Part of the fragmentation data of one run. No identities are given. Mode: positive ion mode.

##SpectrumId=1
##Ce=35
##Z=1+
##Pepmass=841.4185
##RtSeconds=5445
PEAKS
{531.4584, 377} {678.6453, 89} {679.5422, 659}
{692.8605, 61} {693.5306, 256} {710.6473, 207}
{711.4963, 999} {765.6184, 246} {779.6201, 59}
{823.5981, 115}
//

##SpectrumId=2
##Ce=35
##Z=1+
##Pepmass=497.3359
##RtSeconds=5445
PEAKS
{185.0531, 297} {479.4671, 999}
//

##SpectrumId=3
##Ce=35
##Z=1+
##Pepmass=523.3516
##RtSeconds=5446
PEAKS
{185.0390, 999} {186.1432, 58} {505.4537, 648}
{506.4849, 222}
//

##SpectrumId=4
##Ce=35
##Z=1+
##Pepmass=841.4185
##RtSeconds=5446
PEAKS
{531.4781, 258} {532.5417, 77} {679.5641, 569}
{680.6365, 170} {693.4952, 263} {711.4617, 999}
{712.4877, 235} {765.5069, 265} {766.5538, 84}
{823.5391, 89}
//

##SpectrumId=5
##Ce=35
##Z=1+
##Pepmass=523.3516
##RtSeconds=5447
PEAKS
{185.0970, 999} {505.4527, 755}
//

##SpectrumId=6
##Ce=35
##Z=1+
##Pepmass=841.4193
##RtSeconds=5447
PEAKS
{489.4150, 58} {531.4768, 381} {678.7911, 97}
{679.5734, 706} {693.4617, 345} {710.6017, 166}
{711.4591, 999} {765.4418, 357} {779.5607, 63}
{823.4923, 107}
//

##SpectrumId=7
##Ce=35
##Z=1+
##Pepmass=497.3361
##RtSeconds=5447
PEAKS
{185.0099, 294} {479.4279, 999}
//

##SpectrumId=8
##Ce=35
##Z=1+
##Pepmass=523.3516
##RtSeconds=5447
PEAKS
{185.0196, 999} {186.1272, 62} {505.4480, 581}
{506.4824, 273}
//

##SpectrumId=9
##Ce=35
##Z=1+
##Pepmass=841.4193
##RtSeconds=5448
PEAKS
{531.4681, 275} {532.5153, 80} {679.5512, 538}
{680.5241, 147} {693.5198, 259} {694.5840, 78}
{711.4715, 999} {712.4996, 233} {765.5228, 233}
{766.5319, 91}
//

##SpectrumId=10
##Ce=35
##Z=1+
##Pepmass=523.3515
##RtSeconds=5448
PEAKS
{185.0088, 999} {505.4019, 736}
//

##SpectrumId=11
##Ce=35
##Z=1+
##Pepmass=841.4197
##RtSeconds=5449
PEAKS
{489.5527, 51} {531.4741, 344} {678.6533, 75}
{679.5404, 685} {693.5079, 266} {711.3696, 999}
{765.5484, 250} {797.5596, 41} {809.6774, 51}
{823.5682, 80}
//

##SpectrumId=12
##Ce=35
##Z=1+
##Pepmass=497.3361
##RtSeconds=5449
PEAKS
{185.0492, 352} {479.4348, 999}
//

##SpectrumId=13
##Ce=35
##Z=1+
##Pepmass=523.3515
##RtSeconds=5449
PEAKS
{185.0602, 999} {186.0348, 54} {505.4504, 592}
{506.4755, 226}
//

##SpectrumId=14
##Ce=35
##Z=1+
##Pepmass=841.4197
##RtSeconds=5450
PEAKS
{531.4968, 303} {532.5003, 117} {679.5383, 614}
{680.4871, 202} {693.4680, 237} {694.6273, 106}
{711.4601, 999} {712.4990, 325} {765.5273, 258}
{766.6108, 102}
//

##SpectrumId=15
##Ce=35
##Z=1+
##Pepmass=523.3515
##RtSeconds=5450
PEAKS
{185.0576, 999} {505.4464, 771}
//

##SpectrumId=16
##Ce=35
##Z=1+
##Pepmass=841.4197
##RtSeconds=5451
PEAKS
{531.4656, 454} {607.3732, 81} {678.9133, 140}
{679.5425, 723} {693.5232, 376} {710.7294, 269}
{711.4819, 999} {764.8814, 90} {765.5248, 352}
{823.3849, 162}
//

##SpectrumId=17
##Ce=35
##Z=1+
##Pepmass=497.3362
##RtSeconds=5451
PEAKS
{185.1297, 289} {479.4390, 999}
//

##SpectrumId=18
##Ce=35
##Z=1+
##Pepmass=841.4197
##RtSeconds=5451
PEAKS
{531.4987, 276} {532.5081, 107} {679.5660, 591}
{680.5529, 215} {693.5045, 264} {694.5884, 93}
{711.4561, 999} {712.4570, 265} {765.5668, 286}
{823.5654, 108}
//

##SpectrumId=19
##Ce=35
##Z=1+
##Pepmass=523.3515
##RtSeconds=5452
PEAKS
{185.0392, 999} {185.9891, 54} {505.4555, 638}
{506.4600, 222}
//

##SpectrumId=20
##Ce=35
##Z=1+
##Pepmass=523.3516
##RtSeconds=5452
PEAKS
{185.0505, 999} {505.4328, 735}
//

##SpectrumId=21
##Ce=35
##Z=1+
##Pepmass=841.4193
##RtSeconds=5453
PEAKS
{531.4498, 381} {678.6051, 80} {679.5238, 739}
{693.5178, 363} {710.7051, 179} {711.4887, 999}
{765.5568, 296} {779.5075, 83} {809.4393, 102}
{823.6589, 122}
//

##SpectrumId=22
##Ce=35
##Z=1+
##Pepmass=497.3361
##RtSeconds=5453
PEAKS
{185.0055, 314} {479.4256, 999}
//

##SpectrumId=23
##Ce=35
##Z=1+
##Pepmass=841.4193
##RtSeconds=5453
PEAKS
{531.5108, 283} {532.5645, 103} {679.4905, 540}
{680.5097, 215} {693.4788, 250} {711.4933, 999}
{712.4924, 297} {765.5295, 248} {766.5182, 125}
{823.5685, 112}
//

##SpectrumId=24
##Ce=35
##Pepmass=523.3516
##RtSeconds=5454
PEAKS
{184.1793, 46} {185.0926, 999} {504.8983, 123}
{505.5244, 626}
//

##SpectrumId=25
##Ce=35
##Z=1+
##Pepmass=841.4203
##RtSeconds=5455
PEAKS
{531.4283, 346} {679.5662, 666} {692.9297, 99}
{693.5580, 191} {710.6810, 195} {711.4870, 999}
{764.7113, 77} {765.6526, 290} {809.6539, 72}
{823.5690, 100}
//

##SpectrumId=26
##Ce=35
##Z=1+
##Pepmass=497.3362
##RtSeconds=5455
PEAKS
{185.0541, 338} {479.4168, 999}
//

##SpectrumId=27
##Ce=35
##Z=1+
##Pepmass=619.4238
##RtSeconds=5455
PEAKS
{289.3129, 999} {389.3558, 150} {411.3439, 144}
{421.3865, 162} {423.5123, 715} {463.5008, 187}
{545.5321, 111} {583.6876, 157} {601.0110, 145}
{601.6954, 610}
//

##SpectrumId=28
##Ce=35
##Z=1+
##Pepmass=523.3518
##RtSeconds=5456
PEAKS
{185.1365, 999} {505.5383, 766}
//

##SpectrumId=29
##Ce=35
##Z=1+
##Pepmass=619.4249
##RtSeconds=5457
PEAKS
{289.3041, 999} {411.4379, 97} {421.5092, 163}
{423.3999, 893} {463.4307, 185} {577.7487, 123}
{583.5931, 97} {587.6321, 92} {600.7276, 138}
{601.5676, 592}
//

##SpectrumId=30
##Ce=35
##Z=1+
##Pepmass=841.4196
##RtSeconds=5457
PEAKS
{531.5157, 342} {678.6959, 100} {679.5632, 552}
{692.9464, 82} {693.6500, 288} {710.8829, 239}
{711.5024, 999} {765.5599, 353} {809.4182, 67}
{823.6584, 108}
//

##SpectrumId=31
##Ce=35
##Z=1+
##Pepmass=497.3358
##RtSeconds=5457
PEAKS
{185.0068, 269} {479.4086, 999}
//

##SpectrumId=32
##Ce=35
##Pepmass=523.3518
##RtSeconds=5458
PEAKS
{185.0079, 999} {504.7643, 73} {505.4874, 666}
//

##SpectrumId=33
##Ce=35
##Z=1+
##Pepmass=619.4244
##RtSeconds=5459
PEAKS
{289.2780, 999} {389.4642, 93} {421.4806, 184}
{423.4276, 810} {463.4858, 150} {467.4185, 123}
{545.5590, 107} {577.5601, 143} {583.7206, 96}
{601.5565, 478}
//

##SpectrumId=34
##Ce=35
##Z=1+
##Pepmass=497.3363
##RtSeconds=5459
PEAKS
{185.1728, 281} {479.4424, 999}
//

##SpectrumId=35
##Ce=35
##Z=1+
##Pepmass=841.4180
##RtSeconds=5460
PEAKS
{531.5104, 353} {678.7943, 92} {679.5427, 707}
{693.5052, 343} {710.6556, 135} {711.5082, 999}
{765.6281, 309} {779.4993, 68} {822.7738, 62}
{823.6584, 173}
//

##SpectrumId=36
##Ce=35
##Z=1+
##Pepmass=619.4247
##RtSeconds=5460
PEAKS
{289.1942, 999} {421.4398, 186} {423.4364, 924}
{463.4360, 200} {559.4788, 87} {575.6568, 85}
{577.6857, 135} {583.6209, 121} {587.7191, 75}
{601.4379, 548}
//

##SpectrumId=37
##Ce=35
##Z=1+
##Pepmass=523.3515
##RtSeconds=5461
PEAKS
{185.0262, 999} {505.3948, 828}
//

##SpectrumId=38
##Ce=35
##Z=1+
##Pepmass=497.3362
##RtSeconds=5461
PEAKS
{185.1284, 329} {479.4187, 999}
//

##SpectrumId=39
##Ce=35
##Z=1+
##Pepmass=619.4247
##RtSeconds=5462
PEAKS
{289.2698, 999} {290.3026, 180} {421.3752, 132}
{423.3894, 873} {424.5071, 288} {463.5019, 181}
{467.4241, 108} {577.6334, 121} {601.5801, 502}
{602.5678, 223}
//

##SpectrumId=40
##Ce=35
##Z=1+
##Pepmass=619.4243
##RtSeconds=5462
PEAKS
{289.2420, 951} {389.4258, 97} {421.5037, 171}
{423.4870, 999} {463.4355, 149} {545.5379, 133}
{577.5381, 114} {583.5436, 120} {587.5319, 109}
{601.5833, 514}
//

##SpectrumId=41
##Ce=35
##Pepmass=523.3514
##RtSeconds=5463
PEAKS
{185.0111, 999} {504.7274, 82} {505.4962, 705}
//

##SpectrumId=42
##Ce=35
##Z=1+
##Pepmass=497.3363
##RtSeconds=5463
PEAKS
{185.0759, 308} {479.4624, 999}
//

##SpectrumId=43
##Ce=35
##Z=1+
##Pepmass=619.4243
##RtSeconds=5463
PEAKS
{289.2750, 999} {290.3360, 180} {421.4156, 133}
{423.4656, 859} {424.4500, 250} {463.3995, 158}
{467.4462, 112} {577.6489, 136} {601.5227, 484}
{602.6088, 191}
//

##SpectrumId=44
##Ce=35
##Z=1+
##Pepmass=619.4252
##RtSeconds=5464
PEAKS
{289.2155, 999} {389.4227, 109} {421.3824, 159}
{423.4516, 817} {463.4287, 200} {577.5091, 119}
{583.5425, 86} {587.5784, 84} {600.7465, 104}
{601.5873, 408}
//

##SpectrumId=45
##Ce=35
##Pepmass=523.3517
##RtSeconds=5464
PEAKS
{185.0406, 999} {504.7853, 83} {505.4712, 682}
//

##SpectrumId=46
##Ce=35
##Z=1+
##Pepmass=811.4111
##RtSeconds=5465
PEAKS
{275.2355, 160} {289.2310, 138} {403.3959, 262}
{421.4019, 141} {497.4506, 265} {498.4665, 281}
{519.3669, 252} {563.2672, 297} {792.5137, 251}
{793.4287, 999}
//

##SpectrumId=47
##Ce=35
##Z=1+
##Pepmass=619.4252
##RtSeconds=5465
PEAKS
{289.2649, 999} {290.2827, 169} {421.3983, 148}
{423.4384, 879} {424.4724, 174} {461.3832, 102}
{463.4211, 179} {583.5593, 128} {601.5370, 431}
{602.5460, 171}
//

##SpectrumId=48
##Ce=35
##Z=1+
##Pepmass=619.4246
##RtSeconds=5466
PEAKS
{289.2823, 882} {421.4808, 166} {423.4078, 999}
{463.4869, 187} {573.7633, 102} {575.6050, 95}
{577.6492, 117} {583.5568, 127} {587.6547, 124}
{601.5073, 675}
//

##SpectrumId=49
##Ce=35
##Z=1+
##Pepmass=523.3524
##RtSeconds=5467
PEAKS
{184.9934, 999} {505.3983, 784}
//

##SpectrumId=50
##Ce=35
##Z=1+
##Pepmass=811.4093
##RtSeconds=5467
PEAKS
{275.2132, 166} {403.3519, 151} {421.3646, 176}
{497.5305, 143} {498.5223, 235} {519.1874, 283}
{563.4943, 266} {775.3848, 171} {792.5805, 265}
{793.4970, 999}
//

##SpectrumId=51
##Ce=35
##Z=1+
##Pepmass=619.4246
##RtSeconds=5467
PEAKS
{289.2190, 999} {290.2645, 168} {421.5145, 113}
{423.4530, 794} {424.4251, 239} {463.4672, 204}
{583.5167, 124} {587.5732, 110} {601.5421, 470}
{602.5958, 214}
//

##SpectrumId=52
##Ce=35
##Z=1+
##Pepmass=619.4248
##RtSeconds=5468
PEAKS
{289.2422, 999} {421.4434, 171} {423.4505, 919}
{463.4245, 167} {545.4733, 105} {577.6448, 112}
{583.5901, 146} {587.6415, 109} {600.7244, 154}
{601.5614, 541}
//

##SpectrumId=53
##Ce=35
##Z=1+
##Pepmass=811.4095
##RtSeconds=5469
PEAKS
{275.2369, 162} {403.3343, 206} {421.2548, 170}
{498.4978, 207} {519.0143, 147} {519.6198, 176}
{562.8228, 166} {563.5258, 261} {792.4992, 292}
{793.5154, 999}
//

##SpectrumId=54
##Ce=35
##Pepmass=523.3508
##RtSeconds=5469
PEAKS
{185.0682, 999} {337.4143, 41} {505.4177, 818}
//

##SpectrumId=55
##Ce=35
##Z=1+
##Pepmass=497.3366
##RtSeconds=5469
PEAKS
{185.0292, 328} {479.3953, 999}
//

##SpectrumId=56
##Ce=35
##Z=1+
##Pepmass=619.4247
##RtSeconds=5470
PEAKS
{289.2200, 999} {389.4481, 113} {421.4849, 170}
{423.4020, 886} {463.4980, 136} {467.4919, 126}
{573.5463, 107} {583.5964, 117} {600.5812, 148}
{601.5601, 682}
//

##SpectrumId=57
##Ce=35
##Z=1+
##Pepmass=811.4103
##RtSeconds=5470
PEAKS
{275.1412, 215} {403.2371, 206} {487.3993, 103}
{497.4449, 150} {498.5818, 225} {519.5151, 235}
{563.3668, 325} {581.2416, 192} {792.4500, 152}
{793.5562, 999}
//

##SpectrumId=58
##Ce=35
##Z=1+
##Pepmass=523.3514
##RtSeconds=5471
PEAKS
{185.0403, 999} {504.8355, 146} {505.4968, 708}
//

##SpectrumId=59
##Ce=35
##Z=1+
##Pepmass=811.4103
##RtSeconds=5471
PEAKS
{275.3083, 106} {289.1852, 231} {373.2669, 114}
{403.2982, 236} {421.5024, 118} {503.3115, 131}
{519.3463, 243} {563.3350, 286} {793.5056, 999}
{794.6115, 381}
//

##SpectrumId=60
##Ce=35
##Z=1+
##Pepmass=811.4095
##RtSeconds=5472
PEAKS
{403.2772, 316} {415.2814, 119} {421.4321, 120}
{497.5705, 139} {498.4748, 242} {519.3887, 288}
{563.3640, 325} {775.4009, 133} {792.6685, 388}
{793.5762, 999}
//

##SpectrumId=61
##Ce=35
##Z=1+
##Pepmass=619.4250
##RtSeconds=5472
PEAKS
{289.2098, 965} {421.4713, 181} {423.4247, 999}
{463.4446, 139} {545.6685, 131} {559.5014, 120}
{575.5140, 128} {587.5179, 121} {600.7141, 156}
{601.5710, 718}
//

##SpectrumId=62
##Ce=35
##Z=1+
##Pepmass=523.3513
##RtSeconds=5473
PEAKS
{184.9911, 995} {337.3067, 67} {505.3814, 999}
//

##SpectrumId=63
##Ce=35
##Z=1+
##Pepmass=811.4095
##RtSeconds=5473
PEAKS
{403.2914, 201} {421.3074, 217} {503.3742, 123}
{519.4425, 223} {549.4359, 154} {563.3161, 303}
{581.0518, 146} {717.6091, 120} {793.4255, 999}
{794.5057, 539}
//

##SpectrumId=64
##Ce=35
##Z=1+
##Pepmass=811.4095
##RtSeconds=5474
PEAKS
{289.2597, 160} {317.2921, 127} {403.3383, 195}
{421.4913, 147} {497.4775, 100} {498.5416, 268}
{519.3894, 178} {563.2745, 330} {792.9675, 587}
{793.6198, 999}
//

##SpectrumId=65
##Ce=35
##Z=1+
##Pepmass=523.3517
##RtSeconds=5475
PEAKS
{185.1025, 999} {337.3401, 57} {463.4318, 41}
{505.4217, 811}
//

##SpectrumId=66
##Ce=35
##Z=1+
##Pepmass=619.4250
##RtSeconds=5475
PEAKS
{289.2512, 966} {421.3345, 160} {423.3925, 999}
{463.4531, 169} {559.6144, 137} {561.6676, 138}
{577.5745, 177} {583.5585, 157} {600.4575, 199}
{601.5612, 795}
//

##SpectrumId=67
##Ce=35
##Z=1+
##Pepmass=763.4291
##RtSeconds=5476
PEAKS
{393.4181, 59} {411.2654, 999} {744.7549, 41}
{745.5889, 188}
//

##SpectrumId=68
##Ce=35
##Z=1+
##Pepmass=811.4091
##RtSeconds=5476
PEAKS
{421.3776, 91} {497.5077, 94} {498.5078, 106}
{519.5883, 81} {563.2941, 99} {662.9709, 81}
{717.6370, 77} {735.5041, 107} {792.5491, 288}
{793.4805, 999}
//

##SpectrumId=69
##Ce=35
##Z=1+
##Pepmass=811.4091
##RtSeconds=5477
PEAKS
{275.0746, 81} {403.3475, 192} {421.3619, 94}
{503.4879, 81} {563.2516, 186} {663.2792, 102}
{717.6321, 108} {735.4760, 107} {793.4608, 999}
{794.6292, 617}
//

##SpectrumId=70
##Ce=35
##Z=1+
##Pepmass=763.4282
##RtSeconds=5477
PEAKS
{393.4635, 72} {410.4515, 119} {411.3333, 999}
{585.4927, 47} {719.8190, 46} {745.6194, 154}
//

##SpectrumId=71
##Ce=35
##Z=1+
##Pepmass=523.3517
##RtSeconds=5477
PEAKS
{185.1118, 999} {463.3016, 50} {505.0472, 249}
{505.6622, 559}
//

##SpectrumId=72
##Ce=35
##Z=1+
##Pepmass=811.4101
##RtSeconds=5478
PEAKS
{329.1686, 78} {498.5265, 130} {503.4388, 121}
{613.6602, 76} {663.4849, 162} {681.3517, 85}
{717.5443, 161} {735.5504, 83} {792.9176, 398}
{793.5593, 999}
//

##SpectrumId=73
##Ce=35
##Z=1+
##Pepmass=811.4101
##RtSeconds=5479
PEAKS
{289.0417, 71} {329.3081, 95} {503.3110, 67}
{515.4503, 56} {663.3646, 133} {717.4976, 125}
{735.6086, 77} {775.4337, 56} {793.5060, 999}
{794.4984, 300}
//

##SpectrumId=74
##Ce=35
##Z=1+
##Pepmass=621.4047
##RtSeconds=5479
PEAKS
{289.2371, 166} {411.1912, 291} {424.3933, 217}
{425.4787, 309} {427.3799, 354} {561.5934, 128}
{585.4589, 140} {589.5342, 143} {602.4980, 461}
{603.4495, 999}
//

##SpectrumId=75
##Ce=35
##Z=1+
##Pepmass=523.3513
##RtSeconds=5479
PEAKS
{185.0643, 999} {337.3862, 69} {504.9464, 234}
{505.5674, 689}
//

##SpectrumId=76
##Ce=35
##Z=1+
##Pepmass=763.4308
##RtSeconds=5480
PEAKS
{410.2051, 96} {411.3374, 999} {719.5643, 41}
{744.6056, 74} {745.6104, 216}
//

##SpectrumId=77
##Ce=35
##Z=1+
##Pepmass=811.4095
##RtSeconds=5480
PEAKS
{329.2234, 118} {498.5068, 88} {563.3035, 63}
{645.5042, 73} {663.3926, 176} {717.4078, 174}
{735.4927, 89} {775.4387, 63} {792.7703, 291}
{793.4963, 999}
//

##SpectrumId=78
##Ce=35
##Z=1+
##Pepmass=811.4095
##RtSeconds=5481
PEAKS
{277.1964, 61} {329.2717, 78} {563.2263, 56}
{645.5785, 67} {663.4341, 118} {681.3038, 60}
{717.4487, 155} {735.4968, 76} {793.5021, 999}
{794.5052, 283}
//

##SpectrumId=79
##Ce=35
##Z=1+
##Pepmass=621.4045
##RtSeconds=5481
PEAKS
{290.3201, 111} {411.3960, 321} {424.4677, 149}
{425.4249, 294} {427.4052, 509} {447.4698, 137}
{561.3084, 117} {589.5776, 149} {602.4870, 290}
{603.5791, 999}
//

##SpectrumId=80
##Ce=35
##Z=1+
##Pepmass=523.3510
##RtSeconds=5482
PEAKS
{185.0033, 999} {337.3770, 55} {463.4236, 49}
{504.7476, 135} {505.4465, 725}
//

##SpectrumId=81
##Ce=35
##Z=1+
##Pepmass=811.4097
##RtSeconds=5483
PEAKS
{329.3362, 58} {498.4575, 62} {541.5512, 63}
{645.5536, 74} {663.4725, 161} {681.2357, 70}
{717.4353, 181} {735.4739, 79} {792.6268, 233}
{793.5774, 999}
//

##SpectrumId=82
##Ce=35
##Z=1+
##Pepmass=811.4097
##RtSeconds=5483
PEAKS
{329.2612, 77} {541.5848, 55} {645.4383, 69}
{663.5151, 136} {681.2263, 51} {717.5004, 145}
{735.4833, 69} {775.5671, 51} {793.4727, 999}
{794.4869, 190}
//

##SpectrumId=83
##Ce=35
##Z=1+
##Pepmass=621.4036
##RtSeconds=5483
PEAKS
{289.2916, 144} {411.3695, 435} {425.3397, 272}
{426.8101, 370} {427.4713, 565} {447.3767, 167}
{561.5136, 143} {589.5355, 154} {602.7681, 929}
{603.6198, 999}
//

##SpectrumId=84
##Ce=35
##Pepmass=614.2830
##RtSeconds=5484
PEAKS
{284.2948, 181} {311.1581, 191} {441.4224, 241}
{553.3280, 220} {567.4094, 358} {568.4197, 286}
{570.5615, 226} {586.6549, 234} {595.4820, 948}
{596.4479, 999}
//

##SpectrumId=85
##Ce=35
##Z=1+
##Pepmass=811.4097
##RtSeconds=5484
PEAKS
{330.2755, 48} {646.3256, 71} {648.5146, 53}
{664.5627, 96} {682.4128, 58} {718.5284, 146}
{736.5628, 62} {750.6113, 43} {794.4832, 999}
{795.5637, 192}
//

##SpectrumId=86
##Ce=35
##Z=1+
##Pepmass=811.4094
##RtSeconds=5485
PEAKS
{329.1083, 97} {459.2434, 66} {645.4968, 67}
{647.6413, 49} {663.3888, 187} {681.3325, 53}
{717.5424, 182} {735.6248, 70} {792.5709, 188}
{793.5154, 999}
//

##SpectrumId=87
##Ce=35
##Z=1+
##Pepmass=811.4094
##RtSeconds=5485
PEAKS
{329.2848, 71} {541.5270, 46} {645.5118, 67}
{647.5787, 49} {663.4256, 155} {681.2221, 58}
{717.4893, 151} {735.4754, 59} {793.4985, 999}
{794.4907, 133}
//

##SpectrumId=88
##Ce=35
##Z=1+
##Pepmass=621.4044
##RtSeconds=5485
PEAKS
{393.4099, 85} {411.4072, 350} {425.4266, 294}
{426.4603, 109} {427.3891, 644} {559.1103, 106}
{560.9246, 110} {589.3777, 184} {602.6925, 385}
{603.5009, 999}
//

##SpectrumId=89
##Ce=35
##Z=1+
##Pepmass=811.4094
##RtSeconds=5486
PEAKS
{329.2451, 54} {542.5355, 53} {646.5805, 48}
{648.4849, 44} {663.8912, 50} {664.6006, 119}
{718.4191, 142} {736.4329, 67} {794.5109, 999}
{795.5643, 218}
//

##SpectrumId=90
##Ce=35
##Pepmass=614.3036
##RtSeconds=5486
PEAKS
{485.3049, 142} {509.2188, 120} {553.6704, 150}
{567.7535, 285} {569.3674, 273} {571.6972, 183}
{573.6056, 148} {595.5485, 999} {596.6830, 421}
{605.0106, 146}
//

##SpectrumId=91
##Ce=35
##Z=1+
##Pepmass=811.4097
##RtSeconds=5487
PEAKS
{329.2041, 91} {541.4869, 60} {645.4846, 86}
{647.4415, 53} {663.4927, 157} {681.2241, 56}
{717.6570, 171} {735.4998, 93} {792.7053, 236}
{793.5203, 999}
//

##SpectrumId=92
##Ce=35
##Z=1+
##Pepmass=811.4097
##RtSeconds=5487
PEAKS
{277.0989, 65} {329.2455, 82} {645.5351, 52}
{663.4226, 135} {681.2752, 56} {717.5261, 177}
{735.4297, 75} {775.5226, 54} {793.4714, 999}
{794.4868, 175}
//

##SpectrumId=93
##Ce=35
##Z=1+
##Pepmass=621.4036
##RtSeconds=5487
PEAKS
{411.3767, 257} {424.4965, 109} {425.4196, 215}
{427.3395, 570} {447.3958, 185} {559.2474, 68}
{561.5163, 116} {589.6010, 108} {602.6905, 353}
{603.5176, 999}
//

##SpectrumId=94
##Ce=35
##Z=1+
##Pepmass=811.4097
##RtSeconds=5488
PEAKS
{329.2784, 50} {542.5378, 56} {646.4725, 69}
{664.5588, 96} {682.4272, 48} {718.5775, 153}
{736.3422, 77} {750.6833, 48} {794.4502, 999}
{795.5882, 195}
//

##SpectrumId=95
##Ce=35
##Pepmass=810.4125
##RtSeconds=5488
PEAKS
{329.3671, 100} {419.4039, 119} {497.5350, 446}
{498.4785, 142} {662.4160, 178} {716.6196, 137}
{717.6800, 89} {734.6238, 127} {791.7562, 537}
{792.5512, 999}
//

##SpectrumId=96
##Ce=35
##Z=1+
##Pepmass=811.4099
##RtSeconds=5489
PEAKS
{329.2879, 76} {515.3450, 58} {541.5828, 66}
{645.4865, 69} {647.4424, 51} {663.5377, 154}
{717.5671, 160} {735.5219, 94} {792.5726, 192}
{793.5494, 999}
//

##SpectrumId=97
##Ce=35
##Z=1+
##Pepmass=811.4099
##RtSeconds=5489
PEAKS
{329.2354, 88} {541.6275, 41} {645.4289, 68}
{663.5013, 127} {681.3095, 43} {717.4883, 148}
{735.5123, 65} {775.5169, 41} {793.4932, 999}
{794.5928, 69}
//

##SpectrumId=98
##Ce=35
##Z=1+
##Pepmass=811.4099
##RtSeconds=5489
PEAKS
{329.2479, 51} {330.2839, 43} {646.5162, 59}
{663.8397, 56} {664.5843, 73} {718.5632, 126}
{736.4561, 61} {776.5248, 42} {794.4661, 999}
{795.5555, 98}
//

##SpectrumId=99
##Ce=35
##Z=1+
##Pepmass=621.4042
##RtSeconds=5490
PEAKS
{411.4172, 364} {424.3213, 79} {425.3846, 188}
{427.2394, 755} {447.4797, 125} {561.3594, 82}
{585.5604, 86} {589.5055, 72} {602.6769, 420}
{603.4892, 999}
//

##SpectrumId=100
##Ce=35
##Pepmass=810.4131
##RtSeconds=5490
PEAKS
{329.3375, 229} {419.3391, 127} {497.5617, 541}
{613.2008, 98} {663.1245, 76} {680.4736, 84}
{749.7153, 113} {773.5838, 75} {791.6657, 508}
{792.5688, 999}
//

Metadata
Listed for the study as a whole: Petroselinum crispum, blank sample
Mass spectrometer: LTQ-FT (Thermo Fisher Scientific)
Sample: organism: Petroselinum crispum; cultivar: Paramount; tissue: root
Data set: LC-MS analysis of parsley
Repository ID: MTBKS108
